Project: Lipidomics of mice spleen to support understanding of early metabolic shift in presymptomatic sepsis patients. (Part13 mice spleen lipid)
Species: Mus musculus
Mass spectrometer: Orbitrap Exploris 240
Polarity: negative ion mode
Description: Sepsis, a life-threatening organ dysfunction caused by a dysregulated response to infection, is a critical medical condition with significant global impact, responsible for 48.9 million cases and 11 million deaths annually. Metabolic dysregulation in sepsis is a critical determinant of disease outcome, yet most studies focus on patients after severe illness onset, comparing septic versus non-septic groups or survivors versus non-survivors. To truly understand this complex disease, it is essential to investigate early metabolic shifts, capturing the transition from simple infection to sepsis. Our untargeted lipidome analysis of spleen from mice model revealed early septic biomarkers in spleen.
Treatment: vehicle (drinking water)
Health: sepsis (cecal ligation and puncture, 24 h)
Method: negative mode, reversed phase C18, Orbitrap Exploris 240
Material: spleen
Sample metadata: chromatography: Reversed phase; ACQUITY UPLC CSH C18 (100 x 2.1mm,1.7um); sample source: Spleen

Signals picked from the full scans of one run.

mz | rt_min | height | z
914.009 | 4.93 | 4.2e6 | 1
924.037 | 4.93 | 2.5e6 | 1
714.054 | 5.15 | 4.5e6 | 1
724.083 | 5.15 | 2.2e6 | 1
563.129 | 5.15 | 1.7e6 | 1
695.130 | 5.16 | 6.8e6 | 1
704.025 | 5.16 | 3.3e6 | 1
789.144 | 5.17 | 2.6e6 | 1
868.003 | 5.28 | 6.5e6 | 1
870.001 | 5.29 | 7.6e6 | 1
857.131 | 5.29 | 7.5e6 | 1
202.079 | 5.29 | 3.3e6 | -
743.139 | 5.31 | 8.7e7 | 1
779.115 | 5.31 | 9.2e6 | 1
859.107 | 5.31 | 7.5e6 | 1
806.134 | 5.31 | 7.3e6 | 1
789.144 | 5.31 | 2.5e6 | 1
878.032 | 5.32 | 1.0e7 | 1
888.060 | 5.32 | 2.8e6 | 1
771.517 | 5.34 | 3.3e6 | 1
822.070 | 5.41 | 4.0e6 | 1
813.174 | 5.42 | 5.6e6 | 1
893.155 | 5.42 | 4.9e6 | 1
832.099 | 5.42 | 2.6e6 | 1
814.040 | 5.42 | 1.8e6 | 1
857.518 | 5.53 | 3.5e6 | 1
888.060 | 5.54 | 2.8e6 | 1
743.139 | 5.55 | 1.5e7 | 1
878.032 | 5.55 | 6.5e6 | 1
859.105 | 5.55 | 5.8e6 | 1
857.131 | 5.55 | 2.3e6 | 1
779.115 | 5.55 | 2.0e6 | 1
806.135 | 5.55 | 1.6e6 | 1
870.001 | 5.57 | 4.6e6 | 1
868.003 | 5.57 | 3.6e6 | 1
893.155 | 5.67 | 3.1e6 | -
894.156 | 5.67 | 2.9e6 | 1
1030.047 | 5.67 | 1.7e6 | 1
1009.128 | 5.67 | 1.5e6 | 1
883.533 | 5.70 | 2.3e6 | 1
743.139 | 5.74 | 1.9e6 | 1
782.497 | 5.74 | 1.6e6 | 1
206.973 | 5.75 | 2.0e6 | 1
829.115 | 5.75 | 1.6e6 | 1
893.155 | 5.84 | 6.8e6 | 1
1009.127 | 5.84 | 2.6e6 | 1
803.105 | 5.84 | 2.5e6 | 1
1007.148 | 5.84 | 1.6e6 | 1
1030.047 | 5.85 | 3.2e6 | 1
1028.049 | 5.85 | 2.9e6 | 1
1020.018 | 5.85 | 2.1e6 | 1
1018.020 | 5.85 | 1.6e6 | 1
769.148 | 5.88 | 2.6e6 | 1
778.044 | 5.88 | 1.9e6 | 1
779.115 | 5.97 | 4.3e6 | 1
789.144 | 5.98 | 1.3e7 | 1
743.139 | 5.98 | 1.3e7 | 1
870.001 | 5.98 | 7.2e6 | 1
868.003 | 5.98 | 6.1e6 | 1
878.032 | 5.98 | 6.0e6 | 1
857.131 | 5.98 | 5.6e6 | 1
859.107 | 5.98 | 5.6e6 | 1
806.135 | 5.98 | 2.1e6 | 1
888.061 | 5.98 | 1.6e6 | 1
845.146 | 6.07 | 3.3e6 | 1
856.040 | 6.07 | 2.0e6 | 1
864.070 | 6.07 | 1.8e6 | 1
854.042 | 6.07 | 1.8e6 | 1
797.165 | 6.08 | 5.2e6 | 1
746.169 | 6.08 | 1.9e6 | 1
786.507 | 6.08 | 1.7e6 | 1
850.560 | 6.09 | 5.3e6 | 1
719.149 | 6.09 | 1.7e6 | 1
967.103 | 6.10 | 3.5e6 | -
729.177 | 6.11 | 7.4e7 | 1
521.082 | 6.11 | 1.1e7 | 1
611.133 | 6.11 | 7.2e6 | 1
968.101 | 6.11 | 4.0e6 | -
593.122 | 6.11 | 2.5e6 | -
594.122 | 6.11 | 1.6e6 | -
947.178 | 6.12 | 1.1e7 | 1
976.133 | 6.12 | 2.3e6 | 1
970.099 | 6.12 | 1.7e6 | -
959.072 | 6.13 | 3.2e6 | -
387.097 | 6.14 | 3.9e6 | 1
203.087 | 6.14 | 2.0e6 | -
239.060 | 6.15 | 8.9e7 | -
240.059 | 6.15 | 1.2e7 | 1
867.186 | 6.15 | 9.6e6 | 1
241.056 | 6.15 | 8.8e6 | -
297.047 | 6.15 | 3.4e6 | 1
894.205 | 6.15 | 2.8e6 | 1
877.215 | 6.17 | 1.4e8 | 1
313.078 | 6.17 | 3.9e7 | 1
223.028 | 6.17 | 3.6e7 | -
202.079 | 6.17 | 5.8e6 | 1
225.025 | 6.17 | 3.6e6 | -
224.027 | 6.18 | 4.4e6 | 1
893.155 | 6.18 | 3.4e6 | 1
903.211 | 6.18 | 3.0e6 | 1
939.161 | 6.18 | 2.3e6 | 1
951.176 | 6.18 | 2.1e6 | -
896.204 | 6.19 | 2.0e6 | -
966.103 | 6.23 | 3.8e6 | -
969.101 | 6.23 | 2.4e6 | -
956.073 | 6.24 | 3.9e6 | 1
960.071 | 6.24 | 2.8e6 | 1
958.072 | 6.25 | 5.1e6 | -
522.083 | 6.30 | 2.0e6 | -
729.178 | 6.31 | 1.2e8 | 1
683.172 | 6.31 | 2.2e7 | 1
797.165 | 6.31 | 1.1e7 | 1
828.094 | 6.31 | 2.0e6 | 1
593.122 | 6.32 | 4.9e7 | 1
719.149 | 6.32 | 1.7e7 | 1
808.037 | 6.32 | 6.8e6 | 1
746.167 | 6.32 | 6.3e6 | 1
611.133 | 6.32 | 2.8e6 | 1
799.142 | 6.33 | 7.3e6 | 1
818.065 | 6.33 | 7.1e6 | 1
521.082 | 6.33 | 4.2e6 | -
893.155 | 6.34 | 1.8e6 | 1
826.560 | 6.35 | 4.6e6 | 1
727.108 | 6.35 | 2.0e6 | 1
817.157 | 6.36 | 3.1e6 | 1
206.973 | 6.41 | 1.7e6 | -
818.065 | 6.51 | 1.7e7 | -
810.034 | 6.52 | 1.0e7 | 1
808.037 | 6.52 | 8.7e6 | 1
762.507 | 6.52 | 2.0e6 | 1
820.063 | 6.53 | 1.5e7 | 1
719.149 | 6.53 | 1.4e7 | 1
828.094 | 6.53 | 9.7e6 | -
799.138 | 6.54 | 1.8e7 | 1
819.066 | 6.54 | 1.2e7 | -
746.168 | 6.54 | 6.8e6 | 1
661.108 | 6.54 | 1.6e6 | 1
639.127 | 6.56 | 1.4e7 | 1
202.079 | 6.56 | 7.9e6 | 1
755.174 | 6.56 | 2.3e6 | -
593.122 | 6.57 | 4.2e8 | 1
729.177 | 6.57 | 8.6e6 | 1
829.095 | 6.57 | 7.0e6 | 1
521.082 | 6.57 | 4.0e6 | 1
756.174 | 6.57 | 2.0e6 | 1
740.546 | 6.57 | 2.0e6 | 1
683.172 | 6.58 | 7.0e7 | 1
203.087 | 6.58 | 2.9e6 | -
797.164 | 6.59 | 7.2e6 | 1
546.189 | 6.63 | 8.1e6 | 1
550.183 | 6.63 | 2.7e6 | 1
600.225 | 6.64 | 1.8e6 | 1
556.218 | 6.65 | 4.0e6 | 1
547.322 | 6.66 | 1.9e6 | 1
206.973 | 6.67 | 9.4e6 | 1
591.329 | 6.67 | 2.3e6 | 1
939.160 | 6.75 | 2.6e6 | 1
747.565 | 6.77 | 1.1e7 | 1
817.157 | 6.77 | 3.0e6 | 1
727.107 | 6.77 | 1.6e6 | 1
850.559 | 6.82 | 8.8e6 | 1
893.155 | 6.85 | 5.1e6 | 1
803.104 | 6.85 | 1.6e6 | 1
1007.148 | 6.86 | 1.6e6 | 1
750.528 | 6.89 | 2.9e6 | 1
876.575 | 7.04 | 1.6e6 | 1
834.528 | 7.06 | 6.4e6 | 1
898.087 | 7.17 | 3.2e6 | 1
906.118 | 7.17 | 3.1e6 | 1
896.089 | 7.17 | 2.9e6 | 1
776.544 | 7.18 | 6.5e6 | 1
887.193 | 7.18 | 6.2e6 | 1
893.155 | 7.25 | 1.5e6 | 1
885.549 | 7.27 | 2.5e7 | 1
826.560 | 7.33 | 3.6e7 | 1
762.507 | 7.33 | 7.8e6 | 1
894.546 | 7.34 | 2.0e6 | 1
746.512 | 7.42 | 1.8e6 | -
896.186 | 7.50 | 3.5e6 | 1
747.516 | 7.50 | 1.9e6 | 1
903.152 | 7.51 | 4.0e6 | 1
932.105 | 7.52 | 7.0e6 | 1
922.076 | 7.52 | 2.5e6 | 1
898.184 | 7.53 | 2.4e6 | -
852.575 | 7.54 | 9.6e6 | 1
947.181 | 7.54 | 8.1e6 | 1
869.165 | 7.54 | 7.8e6 | 1
788.523 | 7.54 | 5.0e6 | 1
202.079 | 7.54 | 2.7e6 | -
951.179 | 7.54 | 1.6e6 | 1
743.139 | 7.55 | 1.3e8 | 1
833.189 | 7.55 | 1.2e7 | 1
815.178 | 7.55 | 3.2e6 | 1
789.144 | 7.56 | 6.9e6 | 1
810.528 | 7.57 | 7.8e6 | 1
817.155 | 7.57 | 6.1e6 | 1
727.108 | 7.57 | 3.6e6 | 1
744.563 | 7.58 | 1.9e6 | 1
803.196 | 7.59 | 6.8e6 | 1
802.560 | 7.63 | 4.2e7 | 1
870.547 | 7.63 | 2.9e6 | 1
871.184 | 7.65 | 2.1e6 | -
667.141 | 7.66 | 5.6e7 | 1
595.101 | 7.66 | 1.4e7 | 1
902.113 | 7.66 | 8.1e6 | 1
713.146 | 7.66 | 3.6e6 | 1
593.122 | 7.66 | 1.7e6 | 1
793.168 | 7.68 | 3.0e6 | 1
836.543 | 7.68 | 1.6e6 | 1
873.159 | 7.69 | 4.7e6 | 1
892.084 | 7.69 | 4.1e6 | 1
843.167 | 7.81 | 2.2e6 | 1
743.139 | 7.86 | 6.6e6 | 1
786.528 | 7.86 | 3.2e6 | 1
833.189 | 7.86 | 2.1e6 | 1
893.155 | 7.88 | 2.5e6 | 1
879.193 | 7.88 | 1.9e6 | 1
738.508 | 7.89 | 1.3e7 | 1
828.575 | 7.89 | 8.0e6 | 1
1042.120 | 7.96 | 5.1e6 | 1
1040.122 | 7.96 | 4.6e6 | 1
1032.091 | 7.98 | 4.3e6 | 1
1030.093 | 7.98 | 3.2e6 | 1
1050.151 | 7.98 | 2.8e6 | 1
1022.197 | 8.00 | 8.8e6 | 1
313.078 | 8.05 | 4.2e7 | 1
941.205 | 8.05 | 7.8e6 | 1
387.097 | 8.05 | 5.3e6 | 1
202.079 | 8.05 | 3.6e6 | 1
968.223 | 8.05 | 3.3e6 | 1
224.027 | 8.05 | 2.5e6 | 1
977.230 | 8.05 | 2.1e6 | 1
951.234 | 8.06 | 1.1e8 | 1
239.060 | 8.06 | 2.9e7 | -
223.028 | 8.06 | 1.7e7 | -
1021.196 | 8.06 | 1.0e7 | -
297.047 | 8.06 | 4.3e6 | -
240.059 | 8.06 | 3.7e6 | 1
241.056 | 8.06 | 3.0e6 | -
1034.089 | 8.06 | 2.4e6 | -
225.025 | 8.06 | 1.7e6 | -
461.116 | 8.07 | 3.5e6 | 1
1025.195 | 8.08 | 2.4e6 | 1
764.522 | 8.14 | 7.8e6 | 1
815.178 | 8.14 | 2.8e6 | -
743.139 | 8.15 | 1.0e8 | 1
789.144 | 8.15 | 7.7e6 | 1
797.603 | 8.16 | 6.4e6 | 1
747.135 | 8.18 | 1.3e7 | 1
833.189 | 8.18 | 1.2e7 | 1
869.165 | 8.18 | 8.4e6 | 1
896.185 | 8.18 | 3.4e6 | 1
816.178 | 8.18 | 2.3e6 | 1
947.181 | 8.19 | 9.1e6 | 1
932.105 | 8.19 | 6.2e6 | 1
903.152 | 8.19 | 4.4e6 | 1
922.077 | 8.19 | 4.0e6 | 1
714.508 | 8.22 | 4.7e6 | 1
567.088 | 8.25 | 4.0e6 | 1
521.082 | 8.25 | 2.3e6 | 1
810.565 | 8.25 | 1.9e6 | 1
667.141 | 8.29 | 6.4e6 | 1
746.512 | 8.30 | 1.8e7 | 1
893.155 | 8.37 | 2.0e6 | 1
740.523 | 8.50 | 2.3e6 | 1
772.528 | 8.54 | 3.8e6 | 1
812.581 | 8.67 | 3.0e6 | 1
838.596 | 8.85 | 4.3e6 | 1
1085.128 | 8.97 | 4.4e6 | 1
722.513 | 8.98 | 2.9e7 | 1
790.500 | 8.98 | 2.0e6 | 1
854.591 | 8.99 | 2.1e6 | 1
775.596 | 9.03 | 2.2e6 | 1
878.591 | 9.06 | 2.8e6 | 1
817.157 | 9.07 | 1.0e7 | 1
907.207 | 9.07 | 2.8e6 | 1
1025.159 | 9.07 | 2.0e6 | 1
727.107 | 9.08 | 4.4e6 | 1
953.122 | 9.12 | 1.5e6 | 1
748.528 | 9.14 | 7.8e6 | 1
778.560 | 9.17 | 3.9e7 | 1
846.547 | 9.17 | 2.4e6 | 1
206.973 | 9.19 | 5.3e6 | 1
838.559 | 9.23 | 1.8e6 | 1
804.575 | 9.46 | 2.2e7 | 1
872.562 | 9.46 | 1.8e6 | -
972.106 | 9.53 | 2.6e6 | 1
980.134 | 9.53 | 2.5e6 | 1
970.108 | 9.53 | 2.0e6 | 1
1006.124 | 9.53 | 1.6e6 | -
817.157 | 9.54 | 8.7e6 | 1
961.212 | 9.54 | 4.6e6 | 1
727.107 | 9.54 | 3.4e6 | 1
907.207 | 9.55 | 2.9e6 | 1
1021.200 | 9.57 | 2.1e6 | 1
766.539 | 9.68 | 1.6e6 | 1
582.510 | 9.69 | 7.2e6 | 1
572.481 | 9.69 | 2.3e6 | 1
788.544 | 9.69 | 2.1e6 | 1
650.497 | 9.70 | 2.8e6 | 1
1085.128 | 9.75 | 1.6e6 | 1
854.591 | 9.76 | 1.4e7 | 1
790.539 | 9.77 | 1.1e7 | 1
803.105 | 9.83 | 6.7e6 | 1
830.591 | 9.83 | 3.7e6 | 1
893.155 | 10.15 | 3.3e6 | 1
965.195 | 10.17 | 5.8e6 | 1
875.144 | 10.17 | 2.4e6 | 1
830.591 | 10.18 | 1.0e7 | 1
716.523 | 10.22 | 1.7e6 | 1
1025.161 | 10.29 | 4.4e6 | 1
1105.112 | 10.41 | 3.2e6 | -
743.139 | 10.46 | 1.2e7 | 1
817.157 | 10.46 | 2.7e6 | 1
907.207 | 10.46 | 1.9e6 | 1
1096.217 | 10.47 | 7.7e6 | -
387.097 | 10.50 | 5.9e6 | -
314.078 | 10.50 | 4.5e6 | -
1098.215 | 10.50 | 4.3e6 | -
834.526 | 10.50 | 2.5e6 | 1
1051.249 | 10.50 | 1.8e6 | 1
766.539 | 10.51 | 3.2e7 | 1
223.028 | 10.51 | 1.3e7 | -
224.027 | 10.51 | 1.7e6 | 1
1017.222 | 10.52 | 7.4e6 | 1
1015.224 | 10.52 | 6.1e6 | 1
1124.169 | 10.52 | 2.6e6 | -
297.047 | 10.52 | 2.3e6 | 1
1025.253 | 10.53 | 8.4e7 | 1
313.078 | 10.53 | 1.9e7 | -
315.075 | 10.53 | 2.6e6 | 1
240.058 | 10.53 | 2.5e6 | -
388.097 | 10.53 | 2.0e6 | -
239.060 | 10.54 | 1.8e7 | -
1042.242 | 10.54 | 3.8e6 | 1
202.079 | 10.54 | 3.3e6 | 1
1093.240 | 10.54 | 2.2e6 | 1
241.056 | 10.54 | 1.7e6 | -
1125.170 | 10.55 | 2.4e6 | 1
1095.216 | 10.58 | 7.5e6 | -
1097.215 | 10.58 | 7.2e6 | -
1099.214 | 10.61 | 2.5e6 | 1
1114.140 | 10.62 | 4.4e6 | 1
1109.107 | 10.62 | 1.8e6 | -
1106.110 | 10.63 | 5.0e6 | 1
1116.139 | 10.63 | 4.9e6 | 1
1104.111 | 10.63 | 3.2e6 | -
792.553 | 10.65 | 2.5e6 | 1
764.581 | 10.93 | 1.8e6 | 1
742.539 | 10.96 | 5.4e6 | 1
206.973 | 10.99 | 2.7e6 | -
750.544 | 11.04 | 5.2e6 | 1
774.544 | 11.09 | 3.4e6 | 1
790.596 | 11.14 | 3.2e6 | 1
1025.161 | 11.17 | 2.0e6 | 1
743.139 | 11.43 | 1.9e6 | 1
988.046 | 11.45 | 2.8e6 | 1
986.048 | 11.45 | 2.2e6 | 1
996.077 | 11.45 | 1.7e6 | 1
750.544 | 11.96 | 7.8e6 | -
751.547 | 11.99 | 3.8e6 | 1
1011.200 | 12.11 | 2.4e6 | -
1012.201 | 12.12 | 2.5e6 | 1
806.591 | 12.16 | 1.9e6 | 1
1025.161 | 12.23 | 1.6e6 | 1
1035.230 | 12.55 | 3.4e6 | -
855.659 | 12.56 | 2.7e6 | 1
1046.124 | 12.57 | 3.7e6 | 1
1054.155 | 12.57 | 3.7e6 | 1
1044.126 | 12.57 | 3.0e6 | 1
1064.186 | 12.57 | 2.5e6 | 1
1036.231 | 12.58 | 3.0e6 | 1
832.607 | 12.61 | 1.7e6 | -
1080.188 | 12.77 | 2.4e6 | 1
1011.200 | 12.80 | 4.8e6 | 1
1079.187 | 12.80 | 2.5e6 | -
1001.171 | 12.80 | 1.9e6 | 1
794.570 | 12.84 | 3.3e6 | 1
1100.088 | 13.05 | 2.8e6 | 1
1092.058 | 13.05 | 2.3e6 | 1
1081.176 | 13.06 | 2.9e6 | 1
1029.192 | 13.06 | 2.1e6 | 1
965.195 | 13.07 | 9.8e6 | 1
875.145 | 13.07 | 3.6e6 | 1
1080.188 | 13.07 | 2.4e6 | -
1003.170 | 13.07 | 2.3e6 | 1
1001.171 | 13.07 | 1.9e6 | 1
593.122 | 13.15 | 3.1e6 | 1
1189.159 | 13.16 | 2.0e6 | -
1091.241 | 13.18 | 1.4e7 | 1
1169.238 | 13.18 | 5.9e6 | 1
1116.267 | 13.18 | 3.9e6 | 1
1180.123 | 13.18 | 3.1e6 | 1
1168.258 | 13.18 | 2.8e6 | -
203.087 | 13.18 | 2.5e6 | -
1167.258 | 13.18 | 2.4e6 | -
1099.271 | 13.19 | 1.7e8 | 1
239.060 | 13.19 | 6.0e7 | -
223.028 | 13.19 | 4.9e7 | -
313.078 | 13.19 | 2.2e7 | 1
